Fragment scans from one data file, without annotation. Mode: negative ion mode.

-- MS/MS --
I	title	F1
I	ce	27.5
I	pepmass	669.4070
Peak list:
55.018 Th, 26
59.013 Th, 210
71.013 Th, 250
73.028 Th, 78
83.013 Th, 53
85.028 Th, 134
89.023 Th, 58
99.008 Th, 30
101.023 Th, 197
111.008 Th, 35
113.023 Th, 92
119.034 Th, 23
507.353 Th, 90
669.407 Th, 999

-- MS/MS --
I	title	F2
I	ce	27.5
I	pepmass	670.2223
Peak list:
59.013 Th, 176
78.958 Th, 145
96.008 Th, 419
96.959 Th, 359
99.055 Th, 133
110.024 Th, 220
148.043 Th, 390
189.070 Th, 191
203.081 Th, 156
432.123 Th, 620
444.124 Th, 345
462.134 Th, 838
652.212 Th, 999
653.216 Th, 162

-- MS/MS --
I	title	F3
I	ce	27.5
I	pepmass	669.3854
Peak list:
59.012 Th, 26
149.060 Th, 70
150.068 Th, 461
163.076 Th, 106
164.083 Th, 72
178.099 Th, 30
179.107 Th, 142
327.217 Th, 50
446.303 Th, 95
461.327 Th, 112
506.323 Th, 33
507.332 Th, 292
508.336 Th, 41
669.385 Th, 999

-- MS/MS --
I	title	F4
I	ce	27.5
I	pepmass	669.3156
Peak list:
78.958 Th, 46
79.956 Th, 23
96.959 Th, 999

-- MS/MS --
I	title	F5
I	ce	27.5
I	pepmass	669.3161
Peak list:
78.958 Th, 44
79.956 Th, 28
96.959 Th, 999
311.117 Th, 10

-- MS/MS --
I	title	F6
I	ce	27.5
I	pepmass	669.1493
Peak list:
59.012 Th, 86
71.012 Th, 61
79.956 Th, 42
89.023 Th, 44
96.959 Th, 999
107.049 Th, 39
123.044 Th, 48
133.028 Th, 80
151.039 Th, 47
165.055 Th, 65
193.050 Th, 45
213.092 Th, 55
355.050 Th, 60
669.149 Th, 796

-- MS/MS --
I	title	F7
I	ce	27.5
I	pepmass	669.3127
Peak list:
59.013 Th, 217
71.012 Th, 16
73.028 Th, 16
96.959 Th, 194
135.044 Th, 45
139.112 Th, 165
179.034 Th, 58
181.123 Th, 113
183.102 Th, 218
191.054 Th, 27
199.133 Th, 74
225.113 Th, 54
243.123 Th, 999
244.127 Th, 59

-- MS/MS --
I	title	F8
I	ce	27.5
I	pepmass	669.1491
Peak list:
59.012 Th, 70
71.012 Th, 41
79.956 Th, 142
96.959 Th, 999
101.023 Th, 30
109.029 Th, 33
121.028 Th, 40
123.044 Th, 127
133.028 Th, 33
139.039 Th, 40
149.023 Th, 172
209.045 Th, 54
355.049 Th, 44
669.149 Th, 559

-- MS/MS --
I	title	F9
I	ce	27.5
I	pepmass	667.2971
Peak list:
59.012 Th, 33
96.959 Th, 108
97.028 Th, 32
99.008 Th, 97
111.044 Th, 45
163.112 Th, 46
181.123 Th, 105
199.133 Th, 71
207.102 Th, 215
217.123 Th, 160
225.113 Th, 347
243.123 Th, 999
244.127 Th, 51
261.113 Th, 187

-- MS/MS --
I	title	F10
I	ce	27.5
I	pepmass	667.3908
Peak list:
59.013 Th, 382
71.013 Th, 407
73.028 Th, 89
83.012 Th, 60
85.028 Th, 153
89.023 Th, 194
96.959 Th, 145
101.023 Th, 265
112.987 Th, 43
113.023 Th, 131
119.034 Th, 65
161.044 Th, 45
505.339 Th, 164
667.391 Th, 999

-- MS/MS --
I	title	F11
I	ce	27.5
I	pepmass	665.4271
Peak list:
59.012 Th, 999
71.013 Th, 26
89.023 Th, 30
101.023 Th, 14
113.023 Th, 10
119.034 Th, 16

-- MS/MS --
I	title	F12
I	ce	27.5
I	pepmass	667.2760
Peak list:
78.958 Th, 17
172.052 Th, 157
181.101 Th, 18
183.081 Th, 244
184.088 Th, 33
191.055 Th, 56
199.112 Th, 551
200.115 Th, 33
217.123 Th, 38
228.078 Th, 26
243.102 Th, 999
244.106 Th, 61
261.113 Th, 46
405.155 Th, 32

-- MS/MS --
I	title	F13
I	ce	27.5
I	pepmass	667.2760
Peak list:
59.012 Th, 20
96.959 Th, 23
172.052 Th, 173
183.081 Th, 240
184.088 Th, 33
191.055 Th, 89
199.112 Th, 582
200.115 Th, 38
217.122 Th, 33
228.079 Th, 21
243.102 Th, 999
244.105 Th, 63
261.113 Th, 55
405.156 Th, 28

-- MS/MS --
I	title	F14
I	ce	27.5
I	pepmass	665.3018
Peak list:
59.012 Th, 732
71.012 Th, 576
73.028 Th, 83
85.028 Th, 159
89.023 Th, 523
96.959 Th, 202
101.023 Th, 447
113.023 Th, 257
119.034 Th, 293
143.034 Th, 66
161.045 Th, 90
179.055 Th, 186
503.250 Th, 200
665.302 Th, 999

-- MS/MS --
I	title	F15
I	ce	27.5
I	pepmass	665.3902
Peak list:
83.049 Th, 36
96.959 Th, 44
111.044 Th, 240
119.049 Th, 68
145.029 Th, 51
163.075 Th, 58
173.133 Th, 146
175.076 Th, 64
199.112 Th, 43
217.123 Th, 857
218.126 Th, 43
261.113 Th, 999
262.117 Th, 77
545.241 Th, 49

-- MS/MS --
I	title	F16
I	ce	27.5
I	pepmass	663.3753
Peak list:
57.033 Th, 58
59.013 Th, 48
71.013 Th, 69
72.992 Th, 35
75.007 Th, 307
85.028 Th, 344
87.007 Th, 35
96.959 Th, 57
99.008 Th, 33
113.023 Th, 222
116.011 Th, 41
157.013 Th, 20
191.056 Th, 35
663.375 Th, 999

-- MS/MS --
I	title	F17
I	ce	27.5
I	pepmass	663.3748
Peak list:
57.033 Th, 55
59.012 Th, 38
71.013 Th, 69
72.992 Th, 30
75.007 Th, 273
85.028 Th, 311
87.008 Th, 42
96.959 Th, 48
99.008 Th, 30
113.023 Th, 212
116.011 Th, 32
191.055 Th, 120
471.239 Th, 29
663.375 Th, 999

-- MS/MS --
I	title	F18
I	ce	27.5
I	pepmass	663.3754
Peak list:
57.033 Th, 60
59.013 Th, 31
71.013 Th, 47
72.992 Th, 29
75.007 Th, 273
85.028 Th, 293
87.008 Th, 37
95.013 Th, 24
96.959 Th, 19
99.008 Th, 28
113.023 Th, 194
116.011 Th, 31
157.013 Th, 17
663.375 Th, 999

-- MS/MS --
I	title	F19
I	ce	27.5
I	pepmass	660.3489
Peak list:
59.012 Th, 999
78.958 Th, 14
141.016 Th, 723
142.019 Th, 13
279.234 Th, 45
504.308 Th, 19

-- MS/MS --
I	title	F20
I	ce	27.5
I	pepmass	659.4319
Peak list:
59.012 Th, 999
78.958 Th, 40
152.995 Th, 24
279.232 Th, 19

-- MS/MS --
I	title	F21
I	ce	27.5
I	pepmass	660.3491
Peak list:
59.013 Th, 999
78.958 Th, 85
141.016 Th, 743
142.020 Th, 14
152.995 Th, 38
171.006 Th, 25
279.233 Th, 36
504.308 Th, 28

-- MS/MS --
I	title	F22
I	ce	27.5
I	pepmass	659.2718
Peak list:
71.013 Th, 77
78.984 Th, 55
79.956 Th, 99
80.964 Th, 703
94.980 Th, 169
122.975 Th, 45
134.975 Th, 42
148.990 Th, 67
152.985 Th, 67
164.985 Th, 154
225.007 Th, 183
299.044 Th, 151
577.268 Th, 999
578.272 Th, 139

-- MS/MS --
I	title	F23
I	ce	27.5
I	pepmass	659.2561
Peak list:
59.013 Th, 999
96.959 Th, 154
165.018 Th, 162
179.034 Th, 95
180.042 Th, 113
194.058 Th, 42
195.066 Th, 196
210.053 Th, 40
211.097 Th, 47
225.076 Th, 225
359.114 Th, 53
374.137 Th, 56
389.161 Th, 316
437.182 Th, 233

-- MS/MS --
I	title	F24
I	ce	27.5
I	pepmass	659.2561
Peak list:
59.013 Th, 999
96.959 Th, 154
165.018 Th, 162
179.034 Th, 95
180.042 Th, 113
194.058 Th, 42
195.066 Th, 196
210.053 Th, 40
211.097 Th, 47
225.076 Th, 225
359.114 Th, 53
374.137 Th, 56
389.161 Th, 316
437.182 Th, 233

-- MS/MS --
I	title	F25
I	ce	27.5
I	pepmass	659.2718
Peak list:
71.013 Th, 81
78.985 Th, 63
79.956 Th, 97
80.964 Th, 597
94.980 Th, 148
122.975 Th, 46
134.975 Th, 54
148.991 Th, 71
152.985 Th, 54
164.985 Th, 127
225.007 Th, 196
299.044 Th, 117
577.268 Th, 999
578.271 Th, 143

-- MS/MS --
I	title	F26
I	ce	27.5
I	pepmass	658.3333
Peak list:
59.012 Th, 999
60.016 Th, 13
78.958 Th, 60
141.016 Th, 703
142.019 Th, 12
152.995 Th, 21
277.217 Th, 37
502.293 Th, 25
658.336 Th, 11

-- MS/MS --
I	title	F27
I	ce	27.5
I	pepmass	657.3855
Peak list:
96.959 Th, 105
136.052 Th, 281
149.060 Th, 54
150.068 Th, 167
164.083 Th, 57
165.091 Th, 110
179.107 Th, 55
315.218 Th, 39
329.233 Th, 51
434.303 Th, 42
449.327 Th, 140
494.324 Th, 46
495.333 Th, 342
657.385 Th, 999

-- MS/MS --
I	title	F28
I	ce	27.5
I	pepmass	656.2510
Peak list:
78.958 Th, 26
80.964 Th, 50
99.924 Th, 16
115.920 Th, 44
116.920 Th, 19
116.927 Th, 45
117.927 Th, 13
152.127 Th, 9
164.986 Th, 10
189.809 Th, 10
373.095 Th, 24
555.283 Th, 21
573.168 Th, 27
656.251 Th, 999

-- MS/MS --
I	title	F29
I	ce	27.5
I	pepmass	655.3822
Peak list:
59.012 Th, 67
129.102 Th, 69
146.060 Th, 36
165.103 Th, 105
182.128 Th, 89
193.134 Th, 64
200.140 Th, 107
203.082 Th, 52
209.118 Th, 101
228.171 Th, 49
284.141 Th, 38
295.213 Th, 50
599.354 Th, 98
655.383 Th, 999

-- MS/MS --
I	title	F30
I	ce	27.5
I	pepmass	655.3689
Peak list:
59.012 Th, 74
79.956 Th, 109
96.959 Th, 999
123.044 Th, 144
133.028 Th, 92
136.052 Th, 355
149.023 Th, 137
149.060 Th, 67
150.068 Th, 60
165.091 Th, 170
327.217 Th, 264
447.313 Th, 123
493.317 Th, 258
655.369 Th, 824

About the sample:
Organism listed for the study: Taraxacum mongolicum
MS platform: Q Exactive
Data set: Reference metabolome of Taraxacum mongolicum, several tissues, redundant spectra removed
